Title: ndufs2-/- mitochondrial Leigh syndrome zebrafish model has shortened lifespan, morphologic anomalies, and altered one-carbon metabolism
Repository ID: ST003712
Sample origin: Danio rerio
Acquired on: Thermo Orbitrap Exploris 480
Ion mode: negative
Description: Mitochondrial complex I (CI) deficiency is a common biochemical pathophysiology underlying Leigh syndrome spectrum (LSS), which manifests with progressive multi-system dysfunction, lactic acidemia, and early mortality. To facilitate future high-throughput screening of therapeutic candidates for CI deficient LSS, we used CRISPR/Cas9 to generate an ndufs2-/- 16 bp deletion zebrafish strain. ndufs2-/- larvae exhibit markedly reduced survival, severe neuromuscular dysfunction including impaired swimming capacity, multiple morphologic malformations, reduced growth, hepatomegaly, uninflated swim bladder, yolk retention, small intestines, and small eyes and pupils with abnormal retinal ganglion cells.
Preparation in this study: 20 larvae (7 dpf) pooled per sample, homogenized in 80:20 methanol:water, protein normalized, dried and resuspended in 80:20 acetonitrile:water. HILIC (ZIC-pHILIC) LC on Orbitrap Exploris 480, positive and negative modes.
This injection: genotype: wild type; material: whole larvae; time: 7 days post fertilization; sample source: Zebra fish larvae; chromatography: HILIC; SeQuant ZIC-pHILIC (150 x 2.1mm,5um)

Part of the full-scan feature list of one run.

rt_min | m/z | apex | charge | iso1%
9.40 | 254.221 | 1.5e5 | - | -
9.40 | 298.248 | 1.5e5 | - | -
9.40 | 349.055 | 1.4e5 | - | -
9.40 | 594.096 | 1.4e5 | - | -
9.40 | 291.019 | 1.3e5 | - | -
9.43 | 182.997 | 1.4e6 | - | -
9.43 | 207.015 | 1.3e6 | - | -
9.43 | 101.025 | 9.9e5 | - | -
9.43 | 443.125 | 8.0e5 | 1 | 13
9.43 | 284.979 | 4.8e5 | - | -
9.43 | 314.966 | 4.5e5 | - | -
9.43 | 378.982 | 2.9e5 | - | -
9.43 | 362.051 | 2.4e5 | - | -
9.43 | 323.029 | 2.0e5 | - | -
9.43 | 541.102 | 1.4e5 | - | -
9.43 | 372.124 | 1.1e5 | - | -
9.43 | 313.970 | 1.1e5 | - | -
9.45 | 357.000 | 1.1e6 | - | -
9.45 | 536.070 | 5.9e5 | - | -
9.45 | 641.923 | 2.9e5 | - | -
9.45 | 416.967 | 2.6e5 | - | -
9.45 | 341.026 | 1.7e5 | - | -
9.45 | 669.023 | 1.7e5 | - | -
9.45 | 274.003 | 1.4e5 | - | -
9.45 | 227.024 | 1.0e5 | - | -
9.48 | 198.005 | 1.3e6 | - | -
9.48 | 254.982 | 1.2e6 | 1 | 9
9.48 | 184.010 | 7.7e5 | - | -
9.48 | 312.464 | 5.4e5 | - | -
9.48 | 337.001 | 3.2e5 | - | -
9.48 | 723.913 | 3.1e5 | - | -
9.48 | 788.002 | 2.9e5 | - | -
9.48 | 467.045 | 2.5e5 | - | -
9.48 | 508.993 | 1.9e5 | - | -
9.48 | 156.002 | 1.2e5 | - | -
9.50 | 519.053 | 1.2e6 | - | -
9.50 | 546.504 | 1.1e6 | 2 | 39
9.50 | 393.491 | 8.3e5 | 2 | 26
9.50 | 199.002 | 3.7e5 | - | -
9.50 | 647.918 | 3.6e5 | - | -
